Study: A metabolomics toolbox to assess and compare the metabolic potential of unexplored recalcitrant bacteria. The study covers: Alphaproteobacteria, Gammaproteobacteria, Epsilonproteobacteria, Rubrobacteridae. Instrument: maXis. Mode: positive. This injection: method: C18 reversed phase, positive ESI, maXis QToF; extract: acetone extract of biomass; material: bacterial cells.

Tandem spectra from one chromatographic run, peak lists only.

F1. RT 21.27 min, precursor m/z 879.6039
{877.5834, 112} {879.6012, 999}

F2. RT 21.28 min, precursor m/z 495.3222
{226.9519, 8} {311.2947, 9} {495.3219, 999}

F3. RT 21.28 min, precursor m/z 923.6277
{639.3570, 9} {921.6113, 48} {923.6273, 999}

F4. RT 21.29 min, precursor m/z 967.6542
{683.3790, 25} {965.6395, 46} {967.6534, 999}

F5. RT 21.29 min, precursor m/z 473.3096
{472.3006, 31} {473.3092, 999} {473.3441, 52}

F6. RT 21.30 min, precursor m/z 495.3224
{226.9512, 9} {311.2946, 9} {495.3222, 999}

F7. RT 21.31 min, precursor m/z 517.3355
{311.2929, 11} {517.3351, 999}

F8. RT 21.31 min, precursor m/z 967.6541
{683.3833, 24} {965.6396, 53} {967.6539, 999}

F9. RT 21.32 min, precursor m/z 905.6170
{702.4733, 48} {905.6175, 999}

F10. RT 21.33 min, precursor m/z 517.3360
{311.2957, 13} {312.2976, 5} {517.3354, 999}

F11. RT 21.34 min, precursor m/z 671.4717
{156.0331, 15} {309.2787, 20} {671.4711, 999}

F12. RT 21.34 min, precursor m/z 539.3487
{311.2950, 19} {539.3487, 999}

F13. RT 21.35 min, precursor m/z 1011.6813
{1009.6729, 53} {1010.1762, 51} {1011.6800, 999}

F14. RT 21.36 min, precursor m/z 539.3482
{311.2949, 21} {312.2975, 8} {539.3481, 999}

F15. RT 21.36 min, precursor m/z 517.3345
{311.2947, 11} {517.3348, 999}

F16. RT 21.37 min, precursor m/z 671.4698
{156.0325, 12} {309.2784, 23} {671.4706, 999}

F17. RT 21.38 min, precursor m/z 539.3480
{265.9629, 7} {311.2946, 16} {539.3480, 999}

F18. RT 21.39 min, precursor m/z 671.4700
{309.2787, 16} {311.2923, 11} {671.4698, 999}

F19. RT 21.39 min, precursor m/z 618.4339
{250.1411, 95} {391.2829, 66} {420.2727, 104} {618.4339, 999}

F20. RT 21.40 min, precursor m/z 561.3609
{311.2937, 20} {559.3806, 52} {561.3602, 999}

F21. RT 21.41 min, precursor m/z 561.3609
{311.2947, 20} {559.3809, 27} {561.3614, 999}

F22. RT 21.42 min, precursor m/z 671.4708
{309.2784, 12} {311.2946, 13} {671.4705, 999}

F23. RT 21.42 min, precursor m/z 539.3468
{538.3402, 33} {538.8422, 20} {539.3474, 999}

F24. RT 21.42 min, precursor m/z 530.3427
{529.3298, 42} {529.6642, 50} {529.9968, 43} {530.3432, 999}

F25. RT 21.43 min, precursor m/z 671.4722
{226.9522, 7} {309.2797, 19} {311.2948, 20} {671.4714, 999}

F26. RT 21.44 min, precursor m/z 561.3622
{311.2956, 11} {559.3825, 28} {561.3618, 999}

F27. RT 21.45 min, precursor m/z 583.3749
{153.1278, 34} {228.1594, 27} {242.1763, 34} {583.3744, 999}

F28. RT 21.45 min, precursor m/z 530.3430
{529.3304, 61} {530.3432, 999}

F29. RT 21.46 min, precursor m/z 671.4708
{309.2805, 16} {310.2840, 7} {311.2958, 17} {671.4722, 999}

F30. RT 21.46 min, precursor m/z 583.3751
{153.1273, 21} {228.1596, 24} {311.2944, 20} {552.3558, 15} {583.3744, 999}

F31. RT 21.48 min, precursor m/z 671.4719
{309.2794, 15} {311.2953, 21} {312.2997, 7} {671.4713, 999}

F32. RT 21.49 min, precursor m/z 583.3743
{228.1605, 15} {311.2955, 18} {583.3749, 999}

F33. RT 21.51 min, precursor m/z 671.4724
{309.2797, 18} {311.2956, 15} {671.4714, 999}

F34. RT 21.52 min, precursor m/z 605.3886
{265.9630, 23} {574.3671, 21} {605.3880, 999}

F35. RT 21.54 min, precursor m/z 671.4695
{309.2790, 18} {310.2827, 5} {311.2952, 18} {312.2994, 6} {671.4711, 999}

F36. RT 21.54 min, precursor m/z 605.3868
{574.3728, 27} {605.3872, 999}

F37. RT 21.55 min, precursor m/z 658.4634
{138.0220, 31} {156.0318, 37} {309.2797, 62} {311.2956, 85} {627.3980, 63} {627.9053, 30} {658.4630, 999}

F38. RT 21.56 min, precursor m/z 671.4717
{309.2795, 18} {311.2948, 18} {312.2997, 6} {671.4711, 999}

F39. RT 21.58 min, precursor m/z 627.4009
{626.4371, 68} {627.4008, 999} {627.4445, 206}

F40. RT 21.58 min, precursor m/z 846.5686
{309.2794, 48} {844.5834, 54} {846.5674, 999}

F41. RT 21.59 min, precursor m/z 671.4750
{309.2802, 19} {310.2824, 5} {311.2953, 17} {312.2988, 6} {671.4715, 999}

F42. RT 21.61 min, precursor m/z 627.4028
{626.4360, 96} {626.9421, 46} {627.3424, 44} {627.4016, 999} {627.4476, 248}

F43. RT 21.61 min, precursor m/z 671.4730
{309.2797, 18} {311.2958, 16} {312.2993, 6} {671.4724, 999}

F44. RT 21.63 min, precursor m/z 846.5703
{309.2805, 40} {827.6484, 27} {844.5857, 54} {846.5695, 999}

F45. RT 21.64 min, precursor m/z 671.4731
{309.2793, 20} {311.2952, 20} {312.2988, 7} {671.4710, 999}

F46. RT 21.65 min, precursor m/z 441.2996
{315.1573, 152} {441.2990, 999}

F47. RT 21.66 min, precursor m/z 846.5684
{309.2798, 48} {769.6067, 38} {770.6127, 29} {827.6473, 33} {828.6552, 24} {844.5833, 34} {846.5679, 999}

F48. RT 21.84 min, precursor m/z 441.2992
{315.1576, 72} {441.2981, 999}

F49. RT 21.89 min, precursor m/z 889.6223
{889.6227, 999}

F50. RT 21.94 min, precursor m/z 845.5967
{110.0966, 54} {769.6099, 182} {770.6128, 77} {827.6494, 120} {828.6553, 44} {845.5948, 999}

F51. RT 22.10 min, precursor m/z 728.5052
{446.2306, 144} {693.4833, 505} {693.9859, 445} {694.4865, 208} {694.9874, 77} {726.0293, 32} {728.5004, 999}

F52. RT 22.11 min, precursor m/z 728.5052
{446.2320, 118} {447.2344, 31} {693.4843, 461} {693.9845, 339} {694.4879, 145} {694.9858, 57} {695.4875, 26} {728.4999, 999}

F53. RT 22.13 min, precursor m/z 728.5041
{137.0686, 18} {309.2795, 18} {446.2311, 81} {447.2323, 20} {693.4828, 218} {693.9854, 186} {694.4869, 93} {694.9850, 23} {728.5009, 999}

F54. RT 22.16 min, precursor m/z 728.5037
{446.2292, 43} {693.4833, 99} {693.9841, 99} {694.4844, 33} {694.9850, 18} {728.5020, 999}

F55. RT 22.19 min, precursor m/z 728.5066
{137.0680, 11} {309.2793, 19} {446.2303, 46} {693.4840, 54} {693.9851, 56} {694.4880, 27} {728.5038, 999}

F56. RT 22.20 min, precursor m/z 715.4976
{680.4776, 50} {680.9764, 49} {713.5803, 379} {715.4973, 999}

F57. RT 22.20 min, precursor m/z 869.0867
{735.5606, 46} {869.0828, 999}

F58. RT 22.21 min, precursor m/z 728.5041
{137.0677, 14} {309.2794, 20} {337.3103, 14} {446.2309, 41} {693.4849, 44} {693.9872, 37} {694.4890, 17} {726.0308, 11} {728.5036, 999}

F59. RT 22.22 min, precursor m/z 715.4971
{680.9777, 28} {713.5172, 31} {713.5807, 214} {715.4972, 999}

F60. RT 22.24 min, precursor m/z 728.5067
{309.2797, 15} {337.3108, 13} {446.2317, 33} {447.2358, 9} {693.4857, 20} {693.9873, 18} {694.4858, 9} {728.5043, 999}

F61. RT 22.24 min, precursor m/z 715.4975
{137.0694, 21} {311.2936, 16} {713.5172, 24} {713.5798, 138} {715.4966, 999}

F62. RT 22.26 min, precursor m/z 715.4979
{84.0805, 16} {137.0694, 19} {309.2795, 16} {311.2957, 20} {713.5175, 36} {713.5800, 89} {715.4978, 999}

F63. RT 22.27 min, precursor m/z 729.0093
{137.0699, 12} {446.2322, 45} {693.4854, 20} {693.9898, 18} {729.0087, 999}
